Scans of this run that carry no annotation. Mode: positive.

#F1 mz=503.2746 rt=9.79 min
       mz INTENSITY
  179.104         8
  242.097         8
  273.178         5
  291.837         7
  299.143         7
  320.731         7
  399.234         4
  431.348         6
  437.209         4
  456.451         4
  457.259         4
  501.287        10
  501.365        10
  501.538         4
  503.282       100

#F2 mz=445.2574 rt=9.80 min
       mz INTENSITY
   90.978        37
  167.059        17
  177.115        19
  183.064        17
  237.150        26
  280.161        14
  340.340        27
  340.971        14
  341.217        21
  353.222        15
  357.190        18
  358.201        20
  367.978        23
  378.839        26
  385.122        17
  387.271        15
  399.206        18
  399.239        33
  426.177        20
  426.268        27
  427.192        14
  431.224        16
  443.234        15
  443.295       100
  443.536        17

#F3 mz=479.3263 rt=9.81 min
       mz INTENSITY
   98.984        37
  124.079         4
  139.005         4
  142.947         8
  189.013         3
  214.138         5
  228.236         5
  267.175        12
  311.140         9
  321.821         4
  413.225         4
  423.200         4
  435.356        14
  477.261         5
  477.311         7
  479.322       100

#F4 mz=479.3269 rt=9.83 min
       mz INTENSITY
   89.058         8
   98.985        24
  116.991         7
  124.939        14
  140.983         6
  144.107         8
  197.116         6
  240.975         6
  266.977         7
  293.134         9
  301.175         8
  311.134        10
  312.130         7
  339.209         6
  465.374         7
  477.277         7
  479.322       100

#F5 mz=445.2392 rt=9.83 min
       mz INTENSITY
   80.949         5
  187.037         4
  215.051         7
  228.088         8
  230.085         6
  249.185         9
  341.193         6
  399.230        20
  400.242         9
  442.322         5
  443.204         6
  443.296        24
  443.347        12
  445.242       100

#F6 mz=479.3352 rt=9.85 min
       mz INTENSITY
   80.948        28
   85.029        33
   87.043        42
   90.977        34
   98.985       100
  124.936        34
  130.080        30
  195.114        36
  254.278        30
  267.159        27
  292.994        27
  293.990        22
  311.091        28
  312.142        34
  314.238        23
  314.995        41
  362.195        31
  402.296        33
  420.812        30
  435.367        22
  458.978        34
  477.109        23

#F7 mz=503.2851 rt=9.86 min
       mz INTENSITY
   87.043        15
  156.095         5
  175.140         8
  221.141         6
  241.104         4
  245.120         7
  373.090         5
  375.181         4
  399.231         7
  457.286        13
  458.294        10
  460.985         4
  477.801         7
  500.967         5
  501.292        16
  501.379         5
  503.283       100

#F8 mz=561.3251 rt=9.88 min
       mz INTENSITY
   88.046         7
  252.267         6
  264.263         8
  275.109         6
  281.305         6
  282.283        12
  310.306        13
  363.131         9
  425.341         6
  464.262         6
  467.418         8
  469.309         5
  471.313         6
  473.962         4
  479.316         5
  503.272         6
  503.336         8
  515.320        10
  516.316         4
  516.347         5
  557.968         6
  558.565        10
  559.270         9
  559.380       100
  559.522        35
  561.324        89

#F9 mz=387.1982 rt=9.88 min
       mz INTENSITY
   97.059         4
  192.775         4
  200.197         3
  252.872         4
  269.170         5
  283.150         3
  296.178         4
  297.286         5
  341.193        13
  343.177         6
  371.093         4
  385.261        10
  385.293         8
  387.198       100

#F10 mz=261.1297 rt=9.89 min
       mz INTENSITY
  260.978         5
  261.129       100

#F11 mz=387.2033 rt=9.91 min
       mz INTENSITY
  170.096        15
  176.066        15
  185.893        23
  339.346        16
  341.192        70
  346.716        32
  385.252       100

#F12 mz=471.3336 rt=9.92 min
       mz INTENSITY
   83.086         7
  158.963         4
  177.117         4
  282.969         5
  301.001         4
  305.177         4
  466.043         4
  468.529         7
  471.328       100

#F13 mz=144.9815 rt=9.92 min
       mz INTENSITY
  121.967       100
  131.961        14
  144.981        54

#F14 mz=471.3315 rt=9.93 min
       mz INTENSITY
  217.050        11
  292.995         7
  351.141         9
  424.812         5
  425.318         5
  426.236         7
  426.311         6
  465.797         6
  468.363        11
  469.324        13
  469.391         4
  471.331       100

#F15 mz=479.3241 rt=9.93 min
       mz INTENSITY
   85.103         9
   98.984        15
  133.088         7
  142.947         7
  184.878         4
  185.894         9
  217.188         4
  246.995         6
  311.134        11
  312.905         6
  317.115         4
  359.258         4
  411.993         5
  436.980         4
  459.289         4
  476.266         5
  477.274         6
  479.322       100

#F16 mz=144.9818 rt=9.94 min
       mz INTENSITY
  121.966       100
  131.962        12
  144.982        21

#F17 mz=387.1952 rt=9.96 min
       mz INTENSITY
   80.948         6
  158.961         9
  171.018        12
  190.908         6
  302.962         6
  306.810         8
  341.200        12
  342.195         9
  343.206         6
  385.216        17
  385.257        29
  385.352         9
  387.200       100

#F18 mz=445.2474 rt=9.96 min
       mz INTENSITY
  154.061        18
  195.043        10
  269.109        14
  276.971        11
  353.207        12
  383.267        17
  387.240         9
  399.237        33
  404.973        10
  443.289        95
  443.335       100

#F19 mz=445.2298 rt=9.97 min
       mz INTENSITY
   82.945        17
  168.898        25
  191.072        21
  206.895        28
  208.959        23
  226.118        30
  227.085        17
  311.021        18
  341.187        22
  357.261        22
  366.974        18
  379.029        26
  399.236        86
  400.231        19
  443.306        71
  443.328       100

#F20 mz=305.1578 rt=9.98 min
       mz INTENSITY
   96.920         8
  121.057         6
  201.080         8
  303.140        18
  303.303         5
  305.157       100

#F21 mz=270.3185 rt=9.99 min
       mz INTENSITY
  190.901         8
  203.053         8
  270.315       100

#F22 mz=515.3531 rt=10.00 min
       mz INTENSITY
   90.977         8
  183.965         5
  193.114         4
  228.203         6
  243.127         5
  251.056         7
  267.085         6
  283.266         9
  297.128         3
  330.308         5
  405.363         4
  411.272         5
  449.988         5
  457.338         3
  457.853         4
  470.310         8
  477.008         4
  512.262         4
  512.391         3
  512.507         5
  513.227         5
  513.442         6
  513.500        16
  515.354       100

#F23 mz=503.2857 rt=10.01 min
       mz INTENSITY
   81.033         7
   89.056         6
  168.078         9
  256.259         4
  267.124         3
  295.224         4
  329.154         5
  390.993         3
  399.233         8
  400.241         5
  411.276         5
  436.970         5
  456.943         3
  457.202         4
  457.280         9
  458.276         3
  472.747         3
  473.200         4
  500.328        10
  501.302        12
  501.367         9
  501.479         4
  503.282       100

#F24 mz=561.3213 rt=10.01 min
       mz INTENSITY
  282.187         5
  282.283         7
  293.306         4
  310.311         5
  515.315        12
  559.188         6
  559.382       100
  559.518        34
  561.323        88

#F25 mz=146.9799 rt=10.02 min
       mz INTENSITY
  123.964       100
  133.960        14
  146.982        44

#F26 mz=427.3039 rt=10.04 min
       mz INTENSITY
  125.095         9
  131.081         6
  147.077         4
  171.137         4
  217.160         6
  279.154         5
  291.051         8
  361.143         9
  380.296         5
  381.190         7
  383.300         6
  388.986         5
  425.196        12
  425.280        13
  427.300       100

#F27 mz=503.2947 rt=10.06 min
       mz INTENSITY
   87.041        29
  357.181        27
  411.272        30
  434.980        28
  437.155        28
  457.217        24
  457.287       100
  458.313        49
  460.979        28
  501.007        21
  501.312        88
  501.374        68

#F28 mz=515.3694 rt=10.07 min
       mz INTENSITY
   97.104        42
  112.053        66
  128.951        52
  184.979        32
  190.905        74
  228.225        66
  255.229        38
  256.265        92
  274.081       100
  335.912        48
  386.158        94
  400.742        48
  409.160        32
  421.465        62
  453.221        74
  457.346        70
  459.268        52
  479.315        32
  497.337        36
  512.385        72
  512.475        92
  512.516        36
  513.330        40
  513.509        32

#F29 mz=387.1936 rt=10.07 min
       mz INTENSITY
  251.201         5
  259.170         5
  341.190         6
  346.084         5
  370.349         7
  371.224         7
  385.168         4
  385.264        27
  385.378         5
  387.198       100

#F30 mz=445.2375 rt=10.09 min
       mz INTENSITY
  105.067         4
  139.076         6
  152.904         4
  291.202         4
  292.038         4
  293.132         3
  341.194         8
  359.194         4
  383.221         4
  386.072         3
  399.234        15
  402.752         4
  443.256        10
  443.288         6
  443.322         7
  443.355         4
  445.238       100

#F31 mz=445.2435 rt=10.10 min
       mz INTENSITY
   80.950         3
  216.925         5
  226.952         4
  268.224         4
  341.193         4
  399.236         9
  440.451         4
  443.298        27
  443.425         4
  445.242       100

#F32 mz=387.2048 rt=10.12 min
       mz INTENSITY
   80.947         3
   82.946         3
  158.969         4
  216.930         3
  237.148         3
  284.151         3
  286.213         2
  341.198         9
  342.191         2
  349.151         2
  364.999         3
  371.074         2
  385.147         3
  385.258        10
  385.294        12
  387.200       100

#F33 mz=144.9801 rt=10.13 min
       mz INTENSITY
  121.965       100
  131.961        15

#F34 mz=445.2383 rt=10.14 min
       mz INTENSITY
   87.054         4
   90.974         4
  186.961         3
  226.112         4
  319.044         5
  327.121         4
  341.181         3
  357.180         6
  378.990         4
  399.169         4
  399.224        10
  399.257         4
  405.706         5
  443.004         4
  443.297        36
  443.335        11
  445.243       100

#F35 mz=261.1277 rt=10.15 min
       mz INTENSITY
  162.122       100
  163.913        68
  203.039        88
  203.127        74
  208.076        62
  208.913        68
  215.079        88

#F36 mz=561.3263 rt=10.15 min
       mz INTENSITY
  184.888         4
  227.199         5
  236.128         6
  311.303         5
  355.244         5
  367.136         4
  427.271         4
  457.283         5
  457.330         5
  470.336         5
  507.324         4
  514.381         4
  515.318         7
  516.328         4
  522.886         4
  558.785         4
  558.866         4
  558.948         4
  559.382        85
  559.522        34
  561.325       100

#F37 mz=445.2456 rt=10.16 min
       mz INTENSITY
   80.946        19
  121.062        23
  167.104        24
  202.094        21
  205.100        22
  211.091        20
  224.057        27
  309.203        20
  341.195        19
  342.013        20
  342.182        20
  357.229        18
  375.004        15
  379.163        13
  383.261        14
  399.231        33
  400.234        17
  401.255        23
  443.151        13
  443.301       100

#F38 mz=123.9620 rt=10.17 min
       mz INTENSITY
   83.063        68
   84.044        30
  107.059        26
  123.965       100

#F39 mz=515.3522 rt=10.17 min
       mz INTENSITY
   78.978         3
  175.033         4
  212.109         6
  256.264         4
  315.837         3
  332.669         3
  381.042         4
  412.276         3
  469.309         4
  470.316         4
  472.992         6
  477.225         4
  479.325         3
  512.287         4
  512.365         4
  512.507         4
  513.396         7
  513.495         3
  515.354       100

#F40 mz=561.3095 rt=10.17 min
       mz INTENSITY
  232.983         6
  241.106         9
  266.191        10
  278.955         7
  281.295        10
  282.275        11
  288.938         4
  299.144         7
  383.261         6
  411.272         5
  438.197         9
  452.213         9
  452.926         5
  457.277        15
  469.292         6
  479.321         6
  481.047         6
  513.264         5
  515.313        20
  516.313         4
  517.340         5
  558.327         7
  558.397         9
  558.449         7
  559.055         8
  559.275         6
  559.382       100
  559.527        43

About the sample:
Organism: Homo sapiens
MS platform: maXis
Study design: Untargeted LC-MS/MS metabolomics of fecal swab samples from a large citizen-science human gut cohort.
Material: feces
Extract: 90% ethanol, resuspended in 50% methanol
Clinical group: healthy
Data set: AmericanGut3K dataset
Keywords: Fecal
